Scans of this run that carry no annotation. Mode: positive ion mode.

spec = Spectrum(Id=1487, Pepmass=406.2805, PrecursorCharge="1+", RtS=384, peaks=[
    (62.987, 23),
    (98.129, 36),
    (115.973, 29),
    (129.018, 100),
    (143.073, 33),
    (185.081, 88),
    (277.257, 33)
])

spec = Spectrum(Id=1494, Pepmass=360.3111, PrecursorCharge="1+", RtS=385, peaks=[
    (50.291, 69),
    (51.483, 76),
    (65.546, 78),
    (67.031, 75),
    (77.284, 92),
    (95.185, 97),
    (106.186, 95),
    (106.193, 95),
    (117.055, 84),
    (147.803, 98),
    (182.999, 100),
    (271.525, 93)
])

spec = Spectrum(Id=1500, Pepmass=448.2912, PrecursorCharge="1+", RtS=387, peaks=[
    (53.061, 52),
    (104.025, 74),
    (129.018, 77),
    (155.140, 65),
    (157.013, 94),
    (185.081, 100),
    (301.373, 76),
    (399.154, 82)
])

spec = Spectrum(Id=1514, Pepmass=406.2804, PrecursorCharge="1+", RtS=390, peaks=[
    (71.041, 22),
    (129.018, 73),
    (185.081, 100),
    (190.031, 25),
    (244.064, 26)
])

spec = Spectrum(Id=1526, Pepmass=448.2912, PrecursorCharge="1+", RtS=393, peaks=[
    (50.852, 60),
    (60.461, 55),
    (89.413, 67),
    (100.227, 66),
    (135.409, 72),
    (143.212, 71),
    (185.081, 100),
    (283.205, 76)
])

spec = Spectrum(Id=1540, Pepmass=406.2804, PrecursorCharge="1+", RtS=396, peaks=[
    (110.031, 25),
    (115.129, 23),
    (129.018, 56),
    (185.081, 100),
    (188.100, 29)
])

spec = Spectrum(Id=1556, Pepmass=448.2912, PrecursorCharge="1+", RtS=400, peaks=[
    (67.050, 48),
    (129.018, 59),
    (157.013, 100),
    (185.081, 72),
    (259.004, 58),
    (300.066, 56),
    (330.357, 69)
])

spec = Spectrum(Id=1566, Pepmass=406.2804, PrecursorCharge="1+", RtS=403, peaks=[
    (54.069, 25),
    (129.018, 95),
    (185.081, 100),
    (199.932, 32)
])

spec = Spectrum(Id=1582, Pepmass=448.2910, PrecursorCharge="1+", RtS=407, peaks=[
    (58.035, 48),
    (61.065, 45),
    (67.070, 45),
    (99.944, 50),
    (121.163, 51),
    (158.101, 58),
    (175.828, 53),
    (184.223, 62),
    (185.081, 100),
    (355.933, 59),
    (356.110, 62)
])

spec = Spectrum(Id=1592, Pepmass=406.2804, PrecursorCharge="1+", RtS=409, peaks=[
    (93.971, 33),
    (100.857, 31),
    (126.980, 36),
    (129.018, 85),
    (185.081, 100),
    (228.062, 31),
    (289.698, 36),
    (355.232, 40)
])

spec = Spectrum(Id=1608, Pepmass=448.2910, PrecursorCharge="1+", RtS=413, peaks=[
    (57.909, 74),
    (60.928, 76),
    (129.018, 100),
    (129.941, 91),
    (185.081, 99),
    (331.863, 96)
])

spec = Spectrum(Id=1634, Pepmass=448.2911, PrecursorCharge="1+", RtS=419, peaks=[
    (81.955, 45),
    (87.078, 42),
    (129.018, 99),
    (185.081, 100),
    (280.255, 46)
])

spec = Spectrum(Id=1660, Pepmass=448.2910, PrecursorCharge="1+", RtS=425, peaks=[
    (68.077, 40),
    (95.024, 39),
    (124.950, 47),
    (157.012, 50),
    (185.081, 100)
])

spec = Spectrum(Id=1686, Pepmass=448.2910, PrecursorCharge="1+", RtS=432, peaks=[
    (62.917, 53),
    (129.018, 100),
    (157.012, 75),
    (185.081, 90),
    (309.054, 73),
    (317.912, 72),
    (412.506, 75)
])

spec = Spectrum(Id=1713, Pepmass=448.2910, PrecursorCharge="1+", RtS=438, peaks=[
    (77.891, 82),
    (122.948, 75),
    (129.019, 88),
    (228.167, 97),
    (259.157, 100),
    (372.377, 90),
    (387.372, 91),
    (417.512, 91)
])

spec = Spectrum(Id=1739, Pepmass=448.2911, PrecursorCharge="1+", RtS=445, peaks=[
    (99.867, 61),
    (123.075, 58),
    (129.018, 100),
    (153.989, 57),
    (157.013, 83),
    (174.168, 65),
    (185.082, 53),
    (297.218, 58),
    (328.229, 68),
    (384.022, 82)
])

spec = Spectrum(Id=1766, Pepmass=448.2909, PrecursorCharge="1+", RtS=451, peaks=[
    (96.885, 67),
    (118.145, 73),
    (157.012, 75),
    (185.081, 100),
    (225.077, 78),
    (239.215, 84)
])

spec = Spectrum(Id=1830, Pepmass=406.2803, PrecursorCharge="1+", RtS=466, peaks=[
    (129.018, 100),
    (136.064, 34),
    (185.081, 81),
    (249.173, 31),
    (275.878, 32),
    (321.066, 34),
    (329.234, 31),
    (385.820, 33)
])

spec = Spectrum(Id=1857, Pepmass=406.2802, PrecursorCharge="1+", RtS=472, peaks=[
    (121.090, 28),
    (129.018, 100),
    (185.080, 91),
    (198.997, 29),
    (232.094, 35),
    (356.027, 36),
    (369.255, 32)
])

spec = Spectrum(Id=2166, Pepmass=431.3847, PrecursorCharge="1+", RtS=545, peaks=[
    (53.458, 71),
    (53.821, 100),
    (56.377, 76),
    (58.328, 82),
    (69.170, 95),
    (77.903, 95),
    (89.012, 87),
    (118.385, 94),
    (127.256, 89),
    (215.706, 99),
    (355.284, 94)
])

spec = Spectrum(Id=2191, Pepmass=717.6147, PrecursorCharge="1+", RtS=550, peaks=[
    (50.945, 24),
    (64.896, 27),
    (105.070, 100),
    (209.135, 38),
    (384.326, 85),
    (399.332, 44)
])

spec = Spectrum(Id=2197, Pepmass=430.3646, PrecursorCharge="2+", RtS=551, peaks=[
    (52.268, 68),
    (76.480, 78),
    (78.977, 71),
    (82.860, 70),
    (89.395, 70),
    (103.130, 97),
    (116.212, 72),
    (121.045, 81),
    (121.258, 80),
    (139.359, 82),
    (215.320, 100),
    (232.657, 79),
    (243.202, 84),
    (263.330, 78),
    (406.308, 87)
])

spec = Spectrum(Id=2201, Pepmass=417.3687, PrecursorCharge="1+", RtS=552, peaks=[
    (53.937, 44),
    (65.079, 49),
    (81.070, 87),
    (92.048, 55),
    (95.033, 52),
    (107.086, 100),
    (135.081, 54),
    (173.132, 60)
])

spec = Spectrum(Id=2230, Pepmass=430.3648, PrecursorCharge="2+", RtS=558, peaks=[
    (50.422, 87),
    (57.443, 90),
    (67.621, 90),
    (68.084, 100),
    (87.957, 92),
    (107.501, 98)
])

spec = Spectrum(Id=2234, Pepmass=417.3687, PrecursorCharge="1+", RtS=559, peaks=[
    (52.028, 53),
    (64.912, 51),
    (67.054, 85),
    (81.070, 100),
    (83.085, 70),
    (88.986, 63),
    (93.070, 62),
    (95.086, 95),
    (109.101, 73),
    (121.100, 60),
    (131.085, 89),
    (161.826, 57)
])

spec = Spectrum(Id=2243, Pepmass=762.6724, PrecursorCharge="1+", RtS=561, peaks=[
    (105.070, 64),
    (110.132, 29),
    (372.322, 32),
    (384.325, 100),
    (400.319, 29),
    (401.351, 63),
    (417.350, 31),
    (637.766, 34)
])

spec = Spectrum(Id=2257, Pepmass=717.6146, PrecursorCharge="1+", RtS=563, peaks=[
    (60.001, 27),
    (64.966, 22),
    (105.070, 100),
    (155.082, 26),
    (231.141, 29),
    (372.325, 35),
    (384.325, 93),
    (401.351, 61),
    (521.638, 30)
])

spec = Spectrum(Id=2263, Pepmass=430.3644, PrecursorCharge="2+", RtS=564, peaks=[
    (50.568, 66),
    (51.529, 74),
    (51.547, 75),
    (56.263, 84),
    (56.342, 67),
    (66.497, 71),
    (118.081, 81),
    (152.989, 100),
    (197.651, 93)
])

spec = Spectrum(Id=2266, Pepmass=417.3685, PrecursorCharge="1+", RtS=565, peaks=[
    (55.054, 52),
    (67.054, 68),
    (81.070, 100),
    (173.132, 64),
    (182.235, 60),
    (234.012, 64),
    (321.905, 63),
    (329.359, 64),
    (348.195, 64),
    (348.242, 74)
])

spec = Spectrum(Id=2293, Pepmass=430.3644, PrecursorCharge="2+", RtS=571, peaks=[
    (56.952, 65),
    (57.133, 59),
    (57.486, 68),
    (59.458, 62),
    (62.196, 81),
    (67.593, 74),
    (88.987, 67),
    (106.178, 79),
    (129.078, 74),
    (133.531, 79),
    (232.804, 100),
    (453.726, 89),
    (453.840, 79)
])

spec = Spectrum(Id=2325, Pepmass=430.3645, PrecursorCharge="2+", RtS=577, peaks=[
    (51.010, 73),
    (57.284, 67),
    (60.602, 76),
    (68.125, 84),
    (69.173, 78),
    (73.161, 84),
    (214.703, 89),
    (312.074, 100)
])

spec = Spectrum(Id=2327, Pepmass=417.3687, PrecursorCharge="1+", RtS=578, peaks=[
    (67.054, 33),
    (81.070, 100),
    (83.085, 35),
    (91.061, 35),
    (95.086, 52),
    (118.913, 39),
    (164.991, 40),
    (175.149, 44),
    (293.025, 45),
    (341.159, 41),
    (390.815, 43),
    (407.905, 49)
])

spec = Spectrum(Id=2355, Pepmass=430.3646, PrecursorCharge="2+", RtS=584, peaks=[
    (50.127, 58),
    (75.385, 63),
    (104.846, 67),
    (206.407, 81),
    (277.162, 73),
    (419.968, 100)
])

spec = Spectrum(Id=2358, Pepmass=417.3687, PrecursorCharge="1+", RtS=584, peaks=[
    (67.054, 43),
    (81.070, 63),
    (95.086, 100),
    (107.086, 60),
    (126.017, 58),
    (175.149, 51),
    (201.786, 59),
    (320.953, 53),
    (359.094, 55)
])

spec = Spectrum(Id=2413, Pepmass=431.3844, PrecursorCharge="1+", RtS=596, peaks=[
    (62.047, 59),
    (81.070, 100),
    (95.086, 80),
    (143.115, 79),
    (354.928, 87)
])

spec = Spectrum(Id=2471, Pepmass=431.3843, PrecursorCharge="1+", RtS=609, peaks=[
    (60.921, 61),
    (97.102, 71),
    (98.130, 72),
    (121.101, 75),
    (165.915, 77),
    (400.378, 100)
])

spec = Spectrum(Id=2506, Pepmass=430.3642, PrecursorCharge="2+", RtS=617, peaks=[
    (57.139, 73),
    (59.938, 60),
    (60.354, 75),
    (71.447, 69),
    (75.620, 81),
    (77.530, 70),
    (80.354, 80),
    (89.970, 79),
    (93.021, 76),
    (221.242, 79),
    (370.234, 81),
    (371.693, 100)
])

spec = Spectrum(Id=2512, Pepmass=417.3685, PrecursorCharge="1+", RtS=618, peaks=[
    (81.070, 100),
    (95.085, 55),
    (107.085, 62),
    (174.087, 52),
    (304.080, 62),
    (391.814, 61)
])

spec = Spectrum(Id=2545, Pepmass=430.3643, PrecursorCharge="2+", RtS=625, peaks=[
    (53.721, 67),
    (56.118, 60),
    (102.754, 65),
    (113.387, 65),
    (155.251, 65),
    (285.372, 100)
])

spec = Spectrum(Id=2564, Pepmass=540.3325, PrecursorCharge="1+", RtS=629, peaks=[
    (70.413, 70),
    (70.417, 76),
    (83.577, 76),
    (86.675, 88),
    (112.264, 80),
    (121.832, 77),
    (122.320, 80),
    (137.410, 85),
    (142.445, 84),
    (170.746, 80),
    (196.389, 89),
    (204.581, 82),
    (215.752, 100),
    (230.753, 94)
])

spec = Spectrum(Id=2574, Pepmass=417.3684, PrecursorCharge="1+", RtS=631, peaks=[
    (67.054, 62),
    (81.070, 100),
    (125.940, 61),
    (153.905, 62)
])

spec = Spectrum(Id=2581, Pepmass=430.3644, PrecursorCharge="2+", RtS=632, peaks=[
    (60.322, 90),
    (61.622, 81),
    (64.463, 77),
    (64.929, 90),
    (105.582, 95),
    (107.237, 87),
    (114.623, 93),
    (144.227, 94),
    (193.344, 100),
    (279.971, 94)
])

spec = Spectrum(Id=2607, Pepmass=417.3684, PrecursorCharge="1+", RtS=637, peaks=[
    (70.013, 74),
    (74.035, 71),
    (81.070, 81),
    (83.085, 74),
    (107.085, 85),
    (154.929, 77),
    (272.964, 71),
    (292.339, 100),
    (349.401, 93),
    (365.682, 89)
])

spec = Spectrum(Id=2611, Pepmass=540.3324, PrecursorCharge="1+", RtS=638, peaks=[
    (68.015, 81),
    (121.116, 89),
    (367.023, 92),
    (382.821, 100),
    (409.058, 88)
])

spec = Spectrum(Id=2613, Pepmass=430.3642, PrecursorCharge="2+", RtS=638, peaks=[
    (58.583, 88),
    (59.940, 79),
    (90.102, 93),
    (91.517, 88),
    (96.447, 93),
    (122.969, 96),
    (126.695, 90),
    (184.995, 100),
    (437.679, 95)
])

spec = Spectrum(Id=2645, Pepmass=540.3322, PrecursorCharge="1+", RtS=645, peaks=[
    (91.998, 100),
    (97.071, 49),
    (103.013, 51),
    (158.990, 49),
    (169.012, 55),
    (459.438, 57)
])

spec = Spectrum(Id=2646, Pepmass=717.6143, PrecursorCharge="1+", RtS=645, peaks=[
    (64.076, 25),
    (105.070, 88),
    (248.776, 45),
    (305.352, 28),
    (307.784, 30),
    (332.805, 31),
    (382.308, 46),
    (384.325, 100),
    (400.322, 45),
    (483.090, 40),
    (518.245, 36),
    (572.930, 40),
    (699.129, 39)
])

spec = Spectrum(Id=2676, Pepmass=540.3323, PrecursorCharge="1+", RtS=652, peaks=[
    (51.207, 61),
    (53.152, 73),
    (57.538, 66),
    (94.100, 82),
    (105.583, 76),
    (193.607, 100),
    (402.594, 89)
])

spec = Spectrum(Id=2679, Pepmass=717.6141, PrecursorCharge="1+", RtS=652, peaks=[
    (105.070, 69),
    (170.969, 18),
    (256.960, 18),
    (257.873, 18),
    (275.307, 18),
    (298.129, 16),
    (304.050, 17),
    (372.323, 24),
    (382.312, 28),
    (384.324, 100),
    (401.356, 24),
    (449.715, 18)
])

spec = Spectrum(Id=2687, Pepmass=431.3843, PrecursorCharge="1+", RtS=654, peaks=[
    (52.286, 81),
    (64.764, 94),
    (89.848, 100),
    (155.717, 99),
    (173.565, 99)
])

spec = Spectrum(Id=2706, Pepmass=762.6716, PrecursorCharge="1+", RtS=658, peaks=[
    (54.943, 28),
    (105.070, 85),
    (131.086, 30),
    (172.173, 30),
    (192.225, 30),
    (272.891, 32),
    (331.927, 31),
    (357.262, 32),
    (372.326, 51),
    (384.325, 100),
    (400.320, 36),
    (401.352, 46),
    (473.208, 35),
    (483.453, 36)
])

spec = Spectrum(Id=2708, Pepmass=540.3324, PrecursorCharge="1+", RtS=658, peaks=[
    (50.048, 69),
    (87.897, 87),
    (89.911, 99),
    (101.068, 85),
    (144.097, 93),
    (538.674, 100)
])

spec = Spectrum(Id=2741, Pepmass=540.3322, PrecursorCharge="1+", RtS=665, peaks=[
    (59.738, 67),
    (60.598, 66),
    (67.380, 72),
    (84.753, 95),
    (89.178, 88),
    (115.361, 86),
    (117.223, 98),
    (138.659, 92),
    (150.391, 89),
    (212.555, 90),
    (253.549, 91),
    (264.853, 100)
])

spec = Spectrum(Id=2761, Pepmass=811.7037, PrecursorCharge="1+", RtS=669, peaks=[
    (111.092, 100),
    (173.961, 5),
    (196.782, 5),
    (355.991, 7),
    (385.836, 5),
    (451.908, 7),
    (527.332, 6),
    (760.782, 7),
    (797.139, 7)
])

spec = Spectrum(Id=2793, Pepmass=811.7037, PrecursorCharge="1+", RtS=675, peaks=[
    (63.957, 4),
    (68.095, 4),
    (111.092, 100),
    (697.555, 7)
])

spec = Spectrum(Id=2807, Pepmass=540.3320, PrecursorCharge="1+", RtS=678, peaks=[
    (53.984, 75),
    (82.020, 75),
    (208.135, 100),
    (263.792, 96)
])

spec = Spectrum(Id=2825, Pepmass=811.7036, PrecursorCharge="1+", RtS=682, peaks=[
    (89.004, 5),
    (107.870, 4),
    (111.092, 100),
    (162.811, 4),
    (238.743, 4),
    (239.199, 4),
    (282.995, 5),
    (292.338, 4),
    (676.718, 5)
])

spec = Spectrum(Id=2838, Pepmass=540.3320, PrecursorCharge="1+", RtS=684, peaks=[
    (55.923, 71),
    (55.998, 69),
    (98.075, 87),
    (101.113, 79),
    (322.349, 87),
    (340.343, 100),
    (356.985, 93)
])

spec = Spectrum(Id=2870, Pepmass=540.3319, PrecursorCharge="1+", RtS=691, peaks=[
    (51.726, 68),
    (67.293, 94),
    (69.470, 76),
    (81.699, 82),
    (89.046, 79),
    (95.372, 98),
    (117.780, 96),
    (126.516, 89),
    (226.575, 100),
    (263.351, 96),
    (296.772, 97)
])

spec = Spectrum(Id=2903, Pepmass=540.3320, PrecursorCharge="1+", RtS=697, peaks=[
    (57.743, 82),
    (61.399, 85),
    (61.411, 79),
    (91.997, 99),
    (143.564, 100),
    (144.071, 89),
    (195.575, 89)
])

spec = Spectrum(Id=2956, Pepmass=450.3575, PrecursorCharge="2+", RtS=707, peaks=[
    (58.235, 5),
    (60.081, 100),
    (72.148, 6),
    (76.173, 6),
    (113.296, 6),
    (119.631, 7),
    (143.811, 6),
    (149.023, 13),
    (210.853, 7),
    (245.297, 8),
    (319.996, 7),
    (334.764, 7),
    (388.460, 7)
])

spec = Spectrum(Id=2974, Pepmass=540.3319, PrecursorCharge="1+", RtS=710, peaks=[
    (63.966, 82),
    (155.183, 86),
    (199.922, 100),
    (278.818, 99),
    (335.004, 89),
    (390.242, 94),
    (506.440, 96)
])

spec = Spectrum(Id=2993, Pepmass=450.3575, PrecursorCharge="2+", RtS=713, peaks=[
    (50.749, 5),
    (51.734, 5),
    (56.172, 5),
    (60.081, 100),
    (60.399, 6),
    (60.558, 6),
    (61.004, 6),
    (69.293, 6),
    (90.378, 6),
    (102.213, 7),
    (103.257, 6),
    (116.503, 6),
    (121.008, 6),
    (141.181, 6),
    (161.692, 6),
    (319.006, 6),
    (340.566, 7),
    (342.478, 7)
])

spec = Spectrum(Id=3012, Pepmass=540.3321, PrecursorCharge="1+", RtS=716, peaks=[
    (61.009, 70),
    (88.065, 72),
    (132.888, 70),
    (151.974, 93),
    (282.817, 94),
    (309.259, 79),
    (338.271, 84),
    (432.491, 100)
])

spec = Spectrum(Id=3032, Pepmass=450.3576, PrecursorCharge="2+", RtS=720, peaks=[
    (53.660, 6),
    (53.788, 6),
    (55.614, 5),
    (60.081, 100),
    (62.527, 6),
    (65.578, 6),
    (71.434, 6),
    (72.822, 6),
    (80.758, 6),
    (120.733, 6),
    (123.712, 6),
    (149.023, 9),
    (150.826, 7),
    (250.922, 7),
    (371.554, 9)
])

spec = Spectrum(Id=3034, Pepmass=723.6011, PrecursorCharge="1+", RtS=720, peaks=[
    (67.072, 19),
    (91.110, 22),
    (121.124, 20),
    (338.398, 21),
    (402.808, 22),
    (723.600, 100)
])

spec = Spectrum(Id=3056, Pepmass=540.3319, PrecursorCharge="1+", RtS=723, peaks=[
    (53.081, 69),
    (55.994, 81),
    (66.100, 85),
    (67.085, 81),
    (407.883, 100)
])

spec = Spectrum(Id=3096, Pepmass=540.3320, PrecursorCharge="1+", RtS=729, peaks=[
    (91.998, 100),
    (254.126, 89),
    (271.913, 100),
    (421.495, 88)
])

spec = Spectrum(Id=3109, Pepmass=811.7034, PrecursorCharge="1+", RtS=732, peaks=[
    (62.086, 5),
    (77.050, 5),
    (111.092, 100),
    (134.122, 5),
    (138.151, 4),
    (233.201, 6),
    (286.838, 5),
    (377.798, 5),
    (444.926, 5),
    (479.100, 6),
    (531.754, 6)
])

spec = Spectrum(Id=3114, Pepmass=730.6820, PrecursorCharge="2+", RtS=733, peaks=[
    (59.049, 6),
    (75.723, 5),
    (91.961, 7),
    (105.070, 29),
    (118.655, 5),
    (124.578, 5),
    (135.699, 6),
    (180.396, 5),
    (218.631, 6),
    (355.299, 9),
    (384.326, 41),
    (386.341, 100),
    (401.353, 19),
    (403.366, 17),
    (467.008, 6),
    (552.798, 6),
    (609.539, 6),
    (671.361, 7)
])

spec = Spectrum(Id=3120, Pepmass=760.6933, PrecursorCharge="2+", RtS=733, peaks=[
    (57.004, 8),
    (59.061, 10),
    (60.081, 12),
    (64.380, 8),
    (66.026, 8),
    (69.688, 8),
    (74.669, 8),
    (105.070, 15),
    (117.720, 8),
    (131.086, 11),
    (161.476, 10),
    (302.270, 11),
    (355.300, 18),
    (384.326, 100),
    (401.353, 61),
    (649.692, 10),
    (665.593, 19)
])

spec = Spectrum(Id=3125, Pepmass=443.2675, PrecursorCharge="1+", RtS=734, peaks=[
    (126.996, 8),
    (128.859, 8),
    (323.225, 21),
    (341.236, 100),
    (359.247, 33)
])

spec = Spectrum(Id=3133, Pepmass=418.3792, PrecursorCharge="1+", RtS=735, peaks=[
    (50.427, 54),
    (50.680, 45),
    (66.136, 62),
    (73.698, 59),
    (75.866, 64),
    (162.703, 71),
    (200.819, 70),
    (400.322, 100)
])

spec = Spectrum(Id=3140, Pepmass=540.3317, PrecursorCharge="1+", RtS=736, peaks=[
    (62.084, 75),
    (127.992, 80),
    (150.882, 100),
    (244.214, 89),
    (430.163, 99)
])

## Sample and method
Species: Homo sapiens
MS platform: Thermo Q Exactive Orbitrap
Method: reversed phase C30, positive mode
Time: 24 hours
Genotype: wild type
Strain: A549
Material: lung cancer cells
Sample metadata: treatment: 10pc FBS and [U-13C6] glucose
Title: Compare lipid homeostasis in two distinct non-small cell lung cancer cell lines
